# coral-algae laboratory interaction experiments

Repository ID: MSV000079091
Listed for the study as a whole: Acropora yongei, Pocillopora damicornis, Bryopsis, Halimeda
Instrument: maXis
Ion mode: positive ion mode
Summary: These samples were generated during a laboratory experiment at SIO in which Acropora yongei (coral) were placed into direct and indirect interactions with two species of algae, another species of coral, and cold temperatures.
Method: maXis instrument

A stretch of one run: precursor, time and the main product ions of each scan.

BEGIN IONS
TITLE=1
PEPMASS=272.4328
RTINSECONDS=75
186.923 43
194.911 65
198.930 54
214.919 44
216.888 48
216.935 41
230.935 42
234.898 51
234.954 100
269.924 52
END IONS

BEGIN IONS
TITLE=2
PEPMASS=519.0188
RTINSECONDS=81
383.844 44
388.862 49
395.480 78
415.833 45
424.522 42
440.804 43
442.486 100
489.490 99
498.496 59
507.504 46
END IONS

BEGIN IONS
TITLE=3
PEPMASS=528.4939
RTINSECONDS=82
332.193 66
421.856 80
423.822 59
434.925 60
474.791 82
474.841 90
492.844 100
498.482 61
510.510 59
519.011 90
END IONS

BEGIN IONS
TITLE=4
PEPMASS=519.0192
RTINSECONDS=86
395.481 65
407.033 48
412.103 48
414.443 41
422.173 44
442.479 100
451.484 50
460.313 39
489.493 38
498.499 91
END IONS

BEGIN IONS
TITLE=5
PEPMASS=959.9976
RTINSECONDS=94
135.112 88
477.042 78
662.765 72
791.262 90
799.595 70
820.087 100
858.539 75
860.649 63
933.979 78
951.229 75
END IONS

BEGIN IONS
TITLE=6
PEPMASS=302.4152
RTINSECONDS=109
194.910 54
212.925 68
213.918 57
215.888 52
218.900 84
224.900 100
227.887 85
232.921 54
250.904 69
263.902 79
END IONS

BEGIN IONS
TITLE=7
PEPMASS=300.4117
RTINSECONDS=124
194.907 100
195.912 50
212.918 78
216.883 63
225.971 62
233.896 51
242.904 91
253.916 88
254.883 50
269.924 54
END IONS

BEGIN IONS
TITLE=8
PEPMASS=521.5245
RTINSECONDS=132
375.866 34
407.802 36
442.466 62
471.785 36
480.495 62
480.540 36
489.494 58
498.494 100
499.001 44
502.445 34
END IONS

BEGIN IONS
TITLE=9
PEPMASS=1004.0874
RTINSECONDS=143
697.377 19
788.201 29
825.780 23
888.028 25
901.630 16
911.129 21
915.112 22
940.450 17
943.997 100
944.130 21
END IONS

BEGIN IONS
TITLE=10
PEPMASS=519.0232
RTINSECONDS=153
337.922 45
390.001 46
399.163 53
407.817 68
424.960 47
433.856 46
442.489 100
471.488 48
472.801 48
498.491 96
END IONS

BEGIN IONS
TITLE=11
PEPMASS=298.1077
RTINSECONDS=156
119.035 26
136.062 100
140.921 22
158.923 23
186.938 18
194.909 27
198.938 18
214.908 22
224.905 18
246.889 20
END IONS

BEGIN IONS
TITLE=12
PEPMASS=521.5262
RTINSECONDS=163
386.471 62
395.478 38
427.855 54
433.479 74
440.315 40
442.486 100
451.493 52
481.010 39
498.496 59
507.498 50
END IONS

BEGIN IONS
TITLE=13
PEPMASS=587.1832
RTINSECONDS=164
412.443 62
428.867 56
433.847 51
446.861 100
448.993 61
463.294 49
477.124 57
497.297 90
511.298 50
568.796 57
END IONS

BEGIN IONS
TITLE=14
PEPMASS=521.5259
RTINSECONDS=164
332.001 48
386.466 77
414.824 45
424.470 94
439.468 48
442.473 100
442.503 92
498.493 59
507.491 58
507.996 46
END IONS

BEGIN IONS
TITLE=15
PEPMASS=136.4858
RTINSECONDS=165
80.983 27
88.949 29
97.955 28
106.966 39
116.932 100
116.947 76
118.927 55
120.946 30
133.991 35
134.943 57
END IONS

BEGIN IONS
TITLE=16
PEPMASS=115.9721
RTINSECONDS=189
51.377 97
88.951 100
END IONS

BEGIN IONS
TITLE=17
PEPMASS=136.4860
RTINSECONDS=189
102.951 32
115.963 39
116.849 29
116.909 21
116.930 100
117.941 34
118.938 23
120.937 24
134.939 35
134.967 21
END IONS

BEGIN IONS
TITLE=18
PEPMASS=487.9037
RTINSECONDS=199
316.670 39
332.858 53
350.881 45
365.854 39
392.831 100
394.839 48
398.877 41
410.836 56
411.843 53
428.845 75
END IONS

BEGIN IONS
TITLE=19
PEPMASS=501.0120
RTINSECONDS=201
130.052 69
171.110 69
364.786 70
368.196 75
370.401 69
376.880 69
398.805 100
401.836 71
426.821 76
472.242 73
END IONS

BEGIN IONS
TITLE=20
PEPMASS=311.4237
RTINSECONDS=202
242.904 31
250.911 30
258.892 40
267.918 27
269.924 27
272.898 26
276.906 100
277.905 33
286.913 32
294.917 90
END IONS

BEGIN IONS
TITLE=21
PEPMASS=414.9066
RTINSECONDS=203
274.898 100
278.114 55
285.352 58
299.856 62
310.340 57
314.870 75
320.894 64
329.852 58
334.862 67
342.854 79
END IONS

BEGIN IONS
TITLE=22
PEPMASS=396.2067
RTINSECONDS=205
120.083 38
127.034 38
141.050 56
183.033 37
202.066 44
233.094 39
279.130 37
354.895 46
359.884 100
394.240 39
END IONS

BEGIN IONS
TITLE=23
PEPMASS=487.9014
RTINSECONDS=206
332.863 47
374.828 52
392.830 43
394.830 46
410.844 94
411.843 36
428.329 37
428.854 100
429.848 34
430.298 32
END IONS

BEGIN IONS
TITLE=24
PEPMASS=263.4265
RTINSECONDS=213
120.979 42
137.964 44
162.931 56
185.902 43
212.917 40
215.879 42
217.938 39
226.931 100
242.921 39
245.927 68
END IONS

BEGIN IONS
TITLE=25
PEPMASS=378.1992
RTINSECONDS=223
127.033 61
161.077 45
170.064 48
211.182 43
266.845 53
275.159 63
287.007 45
320.882 46
346.867 100
354.894 48
END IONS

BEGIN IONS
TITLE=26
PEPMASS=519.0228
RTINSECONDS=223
386.469 61
395.472 69
424.478 61
442.486 81
445.197 36
445.709 37
451.483 75
498.495 100
507.496 62
517.448 51
END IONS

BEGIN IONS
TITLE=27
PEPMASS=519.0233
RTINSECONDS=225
386.473 40
415.354 26
424.476 31
433.472 34
442.482 39
451.479 30
480.488 36
489.490 54
498.493 100
507.495 25
END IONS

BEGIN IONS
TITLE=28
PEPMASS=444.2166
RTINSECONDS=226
183.132 66
184.068 67
236.888 65
269.012 66
282.855 100
298.968 64
300.972 64
314.869 63
374.359 64
392.813 63
END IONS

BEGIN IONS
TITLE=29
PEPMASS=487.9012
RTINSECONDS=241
293.889 26
324.876 31
332.860 34
350.877 41
379.122 27
392.831 100
393.834 27
394.835 42
410.842 79
428.863 52
END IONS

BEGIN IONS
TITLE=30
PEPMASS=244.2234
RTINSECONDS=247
134.940 37
136.005 34
151.056 34
178.892 34
185.903 53
194.908 49
201.913 40
212.921 100
221.933 37
231.044 40
END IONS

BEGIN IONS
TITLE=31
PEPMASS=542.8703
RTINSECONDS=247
95.008 60
312.959 100
387.005 64
392.818 66
395.478 68
410.840 83
413.913 57
424.468 92
428.853 88
442.481 80
END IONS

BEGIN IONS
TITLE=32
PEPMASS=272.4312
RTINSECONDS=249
158.928 94
194.905 73
198.932 70
213.895 63
214.915 71
215.891 85
216.940 100
224.896 85
234.953 63
251.909 73
END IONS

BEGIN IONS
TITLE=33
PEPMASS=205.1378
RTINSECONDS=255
96.084 33
120.952 38
134.938 36
138.966 100
146.962 32
156.970 48
166.954 43
174.940 33
198.170 32
200.950 32
END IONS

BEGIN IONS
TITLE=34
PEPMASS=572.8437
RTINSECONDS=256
310.908 41
373.180 48
392.154 42
400.262 41
402.282 41
448.268 100
448.791 68
499.956 42
537.281 45
548.236 41
END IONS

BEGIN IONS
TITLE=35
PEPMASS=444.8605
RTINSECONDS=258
223.961 62
249.076 57
329.120 66
348.421 59
364.918 57
378.840 56
378.871 56
390.298 59
401.155 67
443.212 100
END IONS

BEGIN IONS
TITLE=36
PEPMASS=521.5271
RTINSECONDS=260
424.475 47
424.984 46
442.482 100
442.989 45
451.487 37
480.472 36
480.993 37
498.489 79
498.990 71
507.503 49
END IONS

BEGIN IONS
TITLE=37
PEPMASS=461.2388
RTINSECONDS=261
120.085 100
233.903 55
267.164 66
303.120 51
327.036 48
376.812 71
378.860 48
384.145 50
395.177 69
442.455 48
END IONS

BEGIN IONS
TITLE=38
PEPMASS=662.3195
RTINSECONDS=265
160.098 71
351.138 74
368.163 100
374.133 57
380.866 57
414.168 62
496.813 65
573.286 58
596.256 55
659.262 55
END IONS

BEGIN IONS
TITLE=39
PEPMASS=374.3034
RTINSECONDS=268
127.035 34
135.017 36
205.018 49
318.862 41
319.859 100
336.886 95
338.872 46
346.868 57
354.888 90
355.874 36
END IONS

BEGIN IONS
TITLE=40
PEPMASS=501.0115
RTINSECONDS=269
162.022 34
179.051 100
189.030 44
341.186 92
368.879 28
395.168 28
399.817 31
409.122 29
410.301 28
426.088 32
END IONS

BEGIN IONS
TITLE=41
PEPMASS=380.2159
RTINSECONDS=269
119.084 82
212.154 62
261.886 62
268.210 76
272.890 68
274.884 76
275.872 67
305.821 66
336.885 100
346.870 91
END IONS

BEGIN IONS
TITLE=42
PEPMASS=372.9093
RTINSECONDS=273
203.050 40
304.925 49
318.858 56
329.910 37
332.880 37
336.879 74
338.866 37
343.385 41
354.882 100
356.886 48
END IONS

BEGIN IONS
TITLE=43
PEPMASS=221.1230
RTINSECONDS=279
116.933 64
134.942 100
138.962 94
140.967 53
145.949 48
155.073 45
156.979 66
162.936 82
166.915 46
194.909 66
END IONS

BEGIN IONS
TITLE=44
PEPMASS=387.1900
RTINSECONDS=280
156.042 34
170.115 35
222.888 33
249.017 36
251.918 34
260.909 48
293.190 43
300.359 36
310.880 100
318.907 53
END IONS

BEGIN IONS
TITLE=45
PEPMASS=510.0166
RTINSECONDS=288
257.191 100
286.085 79
328.035 80
418.347 80
428.155 100
428.838 90
456.254 99
456.757 90
474.239 84
481.016 87
END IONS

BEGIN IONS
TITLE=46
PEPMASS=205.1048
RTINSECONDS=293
98.988 44
120.954 58
138.963 42
156.975 69
161.939 42
164.920 40
166.955 100
175.939 46
184.965 40
196.936 39
END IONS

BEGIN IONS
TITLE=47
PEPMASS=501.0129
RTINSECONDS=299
183.175 24
275.066 21
313.867 22
340.184 22
343.207 100
344.197 25
361.086 21
391.470 23
406.834 22
459.153 21
END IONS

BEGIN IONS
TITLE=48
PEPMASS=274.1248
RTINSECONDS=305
91.056 15
140.916 28
198.932 70
207.901 16
212.927 25
214.923 33
216.941 100
234.952 45
235.955 16
251.902 25
END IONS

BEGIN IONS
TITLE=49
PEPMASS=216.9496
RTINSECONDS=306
111.019 67
136.044 76
140.914 90
143.952 62
155.924 61
158.926 76
164.928 65
165.920 69
181.986 92
198.933 100
END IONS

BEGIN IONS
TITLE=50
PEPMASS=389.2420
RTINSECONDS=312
142.086 54
291.880 46
310.880 100
312.839 44
318.902 49
329.877 47
343.863 45
353.430 52
355.882 46
387.220 98
END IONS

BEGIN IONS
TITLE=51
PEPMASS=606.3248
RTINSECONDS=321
131.104 44
173.050 45
184.073 100
310.907 48
312.880 60
332.377 46
403.284 47
477.149 45
576.357 55
588.368 61
END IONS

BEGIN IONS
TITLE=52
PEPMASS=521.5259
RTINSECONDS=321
254.094 46
263.171 61
345.140 64
377.466 67
386.475 69
424.497 48
442.489 78
451.491 46
480.473 100
490.487 46
END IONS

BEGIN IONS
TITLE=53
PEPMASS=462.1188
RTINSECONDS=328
186.006 16
205.019 20
303.081 16
313.142 15
356.153 19
356.651 16
375.130 19
405.131 21
459.259 100
460.252 28
END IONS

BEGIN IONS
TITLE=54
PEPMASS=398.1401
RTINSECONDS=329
158.995 55
206.056 37
222.153 38
257.080 63
273.105 100
303.109 41
315.170 41
356.142 52
360.902 46
375.115 72
END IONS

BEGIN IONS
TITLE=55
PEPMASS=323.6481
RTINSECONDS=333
95.082 54
136.933 82
179.145 71
189.163 50
189.203 50
195.067 50
243.126 53
262.108 100
263.886 60
284.001 59
END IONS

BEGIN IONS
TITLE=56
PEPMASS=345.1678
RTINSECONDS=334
131.002 41
136.933 47
156.038 67
228.054 77
235.206 47
264.130 95
265.136 58
293.050 65
311.066 68
345.163 100
END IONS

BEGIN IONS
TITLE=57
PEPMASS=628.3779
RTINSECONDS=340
184.078 33
405.302 39
427.300 47
445.300 71
521.194 51
539.216 52
540.220 36
569.293 100
570.275 52
570.322 35
END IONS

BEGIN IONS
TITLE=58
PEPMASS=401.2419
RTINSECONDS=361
159.034 25
179.092 21
248.065 21
289.138 27
301.141 65
302.155 32
317.138 100
317.214 33
318.130 21
332.164 26
END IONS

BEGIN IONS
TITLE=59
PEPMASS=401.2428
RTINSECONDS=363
173.140 51
219.067 44
228.924 45
229.109 100
267.121 40
301.138 76
317.134 52
321.083 43
347.946 48
352.930 42
END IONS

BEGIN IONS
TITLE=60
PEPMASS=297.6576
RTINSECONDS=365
112.993 47
134.940 47
166.058 61
194.914 62
211.103 98
214.917 49
221.930 49
229.116 87
232.927 100
233.899 52
END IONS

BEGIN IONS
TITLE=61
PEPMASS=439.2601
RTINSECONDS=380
155.003 76
175.138 80
179.068 79
219.985 76
223.072 75
245.164 78
320.872 83
332.869 88
350.867 100
411.114 78
END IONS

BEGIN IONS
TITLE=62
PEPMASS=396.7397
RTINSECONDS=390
140.142 16
266.285 38
268.278 16
355.155 100
355.213 20
356.158 54
357.167 18
373.173 67
374.174 19
395.214 30
END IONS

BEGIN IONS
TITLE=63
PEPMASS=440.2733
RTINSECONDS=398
156.038 25
184.085 23
199.027 19
266.145 100
266.287 32
267.161 16
275.152 19
293.059 16
371.225 34
415.172 16
END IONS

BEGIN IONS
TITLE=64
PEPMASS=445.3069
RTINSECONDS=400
231.074 55
279.977 64
324.859 76
332.856 56
341.174 100
351.828 55
359.185 62
383.166 64
401.169 71
419.196 64
END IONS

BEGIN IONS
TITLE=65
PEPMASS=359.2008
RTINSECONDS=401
104.970 45
149.032 41
165.018 46
182.014 50
229.041 39
232.976 40
274.831 39
293.875 39
341.175 100
342.179 52
END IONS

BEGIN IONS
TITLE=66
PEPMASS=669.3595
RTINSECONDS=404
104.112 59
173.131 61
295.144 59
326.162 68
347.145 66
361.184 60
369.204 60
564.167 64
592.320 62
609.299 100
END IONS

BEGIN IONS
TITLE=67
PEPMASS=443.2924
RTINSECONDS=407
84.082 69
205.049 67
251.915 68
252.114 72
261.178 65
301.052 67
303.887 77
373.239 100
401.170 74
407.342 71
END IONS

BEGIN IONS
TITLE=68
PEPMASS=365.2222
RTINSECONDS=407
143.088 34
151.058 40
152.023 37
201.989 36
217.046 53
224.208 34
235.154 35
239.135 98
246.938 41
257.143 100
END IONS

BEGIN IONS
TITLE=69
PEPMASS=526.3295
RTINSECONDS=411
157.831 38
167.977 38
184.071 59
216.982 41
341.302 100
342.312 51
354.297 100
355.308 38
383.002 41
465.245 41
END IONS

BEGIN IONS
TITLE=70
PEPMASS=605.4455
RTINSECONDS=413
144.077 40
246.891 39
258.275 42
303.192 100
315.058 39
325.189 46
391.174 40
400.318 49
453.825 43
554.065 39
END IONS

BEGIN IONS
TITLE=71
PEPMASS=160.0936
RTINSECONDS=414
98.948 72
105.027 55
105.066 57
107.087 47
110.052 44
116.973 33
117.087 34
118.055 53
119.091 100
137.018 39
END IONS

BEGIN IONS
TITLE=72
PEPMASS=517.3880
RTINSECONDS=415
97.060 98
141.071 85
184.073 98
210.094 85
219.040 86
237.137 94
332.254 86
412.325 98
420.839 100
487.801 85
END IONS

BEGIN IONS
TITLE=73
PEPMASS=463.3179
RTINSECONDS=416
139.073 52
203.098 50
206.941 60
294.304 49
306.871 57
332.860 59
341.188 49
379.036 52
379.159 100
440.226 50
END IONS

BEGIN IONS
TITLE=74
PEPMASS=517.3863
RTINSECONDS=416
155.087 77
272.936 84
273.869 75
279.113 75
289.133 73
307.101 77
307.166 74
314.391 79
331.406 90
473.218 100
END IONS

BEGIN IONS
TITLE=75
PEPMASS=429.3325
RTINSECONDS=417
110.049 55
112.995 59
123.028 59
149.066 65
207.064 54
233.058 70
267.162 90
342.806 58
375.322 54
383.187 100
END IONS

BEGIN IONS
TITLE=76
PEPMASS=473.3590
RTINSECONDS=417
162.080 67
171.100 89
204.103 100
261.873 74
283.096 92
333.680 77
343.178 70
365.180 67
369.146 71
428.220 71
END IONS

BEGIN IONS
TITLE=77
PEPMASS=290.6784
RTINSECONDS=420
69.956 49
104.106 43
135.118 43
162.955 52
184.079 100
209.098 42
211.977 46
234.910 52
236.029 45
254.925 50
END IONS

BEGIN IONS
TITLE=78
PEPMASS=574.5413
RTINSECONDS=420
146.979 20
270.316 100
271.320 36
351.112 10
367.316 11
389.304 13
390.294 12
513.271 11
513.306 19
572.369 12
END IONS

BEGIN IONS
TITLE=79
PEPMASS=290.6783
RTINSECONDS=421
104.102 20
126.041 26
136.932 100
152.958 20
154.940 21
161.961 20
193.952 21
224.097 23
243.897 23
270.919 21
END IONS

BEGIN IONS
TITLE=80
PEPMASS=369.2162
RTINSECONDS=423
105.002 40
136.926 100
152.067 42
154.937 41
168.999 46
179.104 38
212.124 74
234.017 38
290.889 44
366.093 35
END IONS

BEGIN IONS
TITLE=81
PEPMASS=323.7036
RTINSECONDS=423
124.997 45
162.949 50
162.982 41
165.021 100
166.055 45
169.017 41
183.038 69
222.022 42
259.100 42
266.052 40
END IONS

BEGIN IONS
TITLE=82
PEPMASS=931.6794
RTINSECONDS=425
349.273 21
356.314 20
367.186 21
423.294 19
448.341 30
466.332 100
467.336 52
568.782 24
597.368 23
822.057 24
END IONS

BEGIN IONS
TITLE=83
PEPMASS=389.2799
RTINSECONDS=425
95.088 39
98.975 62
159.125 43
166.081 38
168.011 36
170.959 37
196.013 34
206.062 35
369.209 100
386.289 44
END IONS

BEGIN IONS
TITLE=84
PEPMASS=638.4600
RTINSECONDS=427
175.060 6
184.074 100
184.106 16
185.081 10
193.081 7
263.132 6
307.175 6
351.221 7
559.803 6
577.215 7
END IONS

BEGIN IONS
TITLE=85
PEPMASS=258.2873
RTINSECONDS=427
61.010 30
154.951 31
178.980 31
198.920 42
199.936 45
204.876 30
216.940 100
234.929 33
234.961 30
236.945 30
END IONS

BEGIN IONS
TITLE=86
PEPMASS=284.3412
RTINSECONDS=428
57.048 60
118.920 74
136.927 76
194.984 62
200.886 100
209.883 67
215.887 59
235.895 61
242.896 60
260.913 58
END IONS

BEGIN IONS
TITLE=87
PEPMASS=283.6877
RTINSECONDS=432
136.928 73
148.087 64
196.118 73
214.938 66
222.902 100
244.941 95
246.897 67
251.924 65
262.942 84
268.934 62
END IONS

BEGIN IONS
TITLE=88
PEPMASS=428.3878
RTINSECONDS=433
167.151 64
228.993 100
237.140 61
260.918 61
275.851 73
312.895 60
333.858 60
349.814 74
380.854 60
419.946 69
END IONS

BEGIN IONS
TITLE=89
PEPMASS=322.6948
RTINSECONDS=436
181.018 100
187.149 50
199.029 57
234.170 50
234.892 70
239.882 46
240.995 46
241.069 46
274.911 47
275.191 56
END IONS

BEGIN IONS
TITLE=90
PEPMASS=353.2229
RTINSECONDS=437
117.072 100
119.090 76
135.047 87
141.047 66
146.069 65
159.062 65
205.051 75
229.056 90
283.158 65
315.132 65
END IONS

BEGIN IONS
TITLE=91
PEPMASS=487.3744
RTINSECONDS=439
98.979 11
209.046 13
353.202 21
367.194 100
368.192 13
369.191 12
384.159 12
392.834 12
394.855 12
403.288 25
END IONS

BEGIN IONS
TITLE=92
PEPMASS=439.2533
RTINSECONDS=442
175.143 10
184.077 16
232.284 10
232.845 10
319.191 100
320.201 26
321.190 12
337.204 75
338.210 20
342.839 12
END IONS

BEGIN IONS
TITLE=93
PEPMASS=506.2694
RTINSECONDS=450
219.056 39
301.208 40
339.161 100
347.142 47
347.654 36
353.195 32
356.228 36
437.107 42
455.108 52
503.347 46
END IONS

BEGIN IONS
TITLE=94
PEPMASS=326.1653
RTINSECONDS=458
119.087 71
159.122 84
161.092 54
177.067 46
177.091 59
183.117 100
233.128 47
236.113 65
237.124 71
251.127 54
END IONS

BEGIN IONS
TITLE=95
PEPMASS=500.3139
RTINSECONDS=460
264.919 57
270.109 57
295.203 65
305.152 79
313.208 72
326.167 89
331.211 79
341.206 54
429.256 100
431.209 81
END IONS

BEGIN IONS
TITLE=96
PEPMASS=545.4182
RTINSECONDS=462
109.100 82
184.078 82
220.195 83
309.126 85
331.208 100
332.881 88
335.116 88
424.448 98
474.825 83
503.162 88
END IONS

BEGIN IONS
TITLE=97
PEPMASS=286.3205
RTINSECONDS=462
105.070 55
136.935 100
139.966 54
146.991 50
223.913 85
224.917 59
232.927 53
234.904 51
249.897 50
258.937 52
END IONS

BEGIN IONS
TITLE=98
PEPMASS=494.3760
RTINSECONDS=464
114.088 13
124.994 13
142.036 17
163.109 14
168.963 13
219.048 14
322.343 100
340.379 14
434.857 13
491.301 13
END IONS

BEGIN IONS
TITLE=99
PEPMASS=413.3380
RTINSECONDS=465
165.061 30
173.037 32
262.907 35
291.890 36
295.191 100
296.201 43
313.208 55
367.193 68
368.191 64
370.902 29
END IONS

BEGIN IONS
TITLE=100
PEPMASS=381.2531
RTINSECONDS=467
101.037 73
111.112 60
119.089 100
155.012 60
193.061 64
233.091 60
293.183 99
294.341 64
304.039 72
311.193 79
END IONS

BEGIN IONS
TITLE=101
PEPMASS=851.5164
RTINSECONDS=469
184.066 61
213.136 42
448.945 34
454.832 36
600.433 36
650.697 40
707.628 34
807.994 39
849.469 55
851.513 100
END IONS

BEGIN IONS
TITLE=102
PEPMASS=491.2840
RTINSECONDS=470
266.131 5
322.358 7
355.233 6
355.258 5
371.229 100
372.228 39
373.228 7
389.237 15
471.317 5
489.324 20
END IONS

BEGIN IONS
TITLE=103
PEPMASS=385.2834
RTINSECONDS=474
105.068 29
156.070 29
182.989 29
215.112 30
239.823 31
321.127 29
343.191 100
344.201 36
361.200 34
362.198 41
END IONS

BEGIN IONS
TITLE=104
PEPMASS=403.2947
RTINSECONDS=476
130.067 14
171.070 14
245.882 14
294.846 14
295.857 14
307.097 17
319.193 100
337.206 47
351.018 17
385.255 15
END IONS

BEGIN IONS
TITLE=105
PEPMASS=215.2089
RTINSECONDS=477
95.088 62
116.930 88
117.949 58
124.004 54
127.045 61
134.944 100
151.046 62
158.923 65
175.926 58
182.938 63
END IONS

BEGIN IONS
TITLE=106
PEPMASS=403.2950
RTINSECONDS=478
161.127 18
184.072 20
256.075 17
273.144 42
319.190 36
337.205 17
363.292 25
371.260 24
385.270 100
386.277 40
END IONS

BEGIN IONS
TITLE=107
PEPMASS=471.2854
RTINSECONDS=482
218.081 27
241.108 32
277.103 28
289.150 27
335.010 25
385.270 100
386.285 26
387.282 26
403.262 28
411.840 28
END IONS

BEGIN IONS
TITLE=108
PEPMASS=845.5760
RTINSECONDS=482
184.074 100
185.068 25
185.083 24
280.246 25
316.216 26
447.237 77
448.236 26
607.068 27
648.812 25
842.856 25
END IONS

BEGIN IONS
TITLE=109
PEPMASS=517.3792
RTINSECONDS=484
133.092 67
200.168 68
243.139 71
332.831 100
336.840 65
357.186 71
382.863 67
417.184 69
456.833 68
499.355 85
END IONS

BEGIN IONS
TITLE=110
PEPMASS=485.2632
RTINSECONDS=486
226.958 34
228.062 27
334.135 35
335.130 32
341.180 100
354.092 28
357.749 29
390.282 31
445.268 39
483.370 29
END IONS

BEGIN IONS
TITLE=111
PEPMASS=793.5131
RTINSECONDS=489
97.068 25
158.972 21
161.136 33
184.073 100
204.196 22
227.175 26
263.177 23
609.537 21
631.435 43
790.547 21
END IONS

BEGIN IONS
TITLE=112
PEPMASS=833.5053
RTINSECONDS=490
154.185 54
360.881 52
518.271 63
610.772 49
625.507 61
640.524 57
681.396 56
685.726 61
689.244 60
831.447 100
END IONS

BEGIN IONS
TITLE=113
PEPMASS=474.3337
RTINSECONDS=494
175.123 41
252.155 49
284.701 41
320.869 37
360.889 37
404.850 44
407.178 38
409.842 41
471.361 100
472.359 62
END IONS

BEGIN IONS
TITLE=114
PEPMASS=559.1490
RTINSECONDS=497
201.120 47
219.063 62
257.959 53
280.893 50
284.865 48
301.216 100
348.023 45
420.316 53
500.124 51
557.411 52
END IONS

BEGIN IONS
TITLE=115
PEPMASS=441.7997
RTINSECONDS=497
104.110 37
107.046 36
131.108 40
201.139 37
257.248 71
285.221 39
295.195 59
305.122 37
313.207 100
331.212 55
END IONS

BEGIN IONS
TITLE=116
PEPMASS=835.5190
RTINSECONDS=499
184.070 35
425.755 24
446.741 25
580.812 28
645.389 27
770.216 24
771.351 49
833.456 23
833.498 34
835.515 100
END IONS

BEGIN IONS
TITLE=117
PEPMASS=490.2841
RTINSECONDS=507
91.054 85
97.025 90
288.923 84
325.204 94
341.237 89
396.272 89
415.262 100
423.336 89
428.842 87
445.298 84
END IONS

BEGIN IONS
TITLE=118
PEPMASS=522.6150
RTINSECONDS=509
112.993 74
113.073 78
153.025 100
185.001 72
220.939 76
224.917 81
312.168 71
341.230 72
385.189 79
458.735 88
END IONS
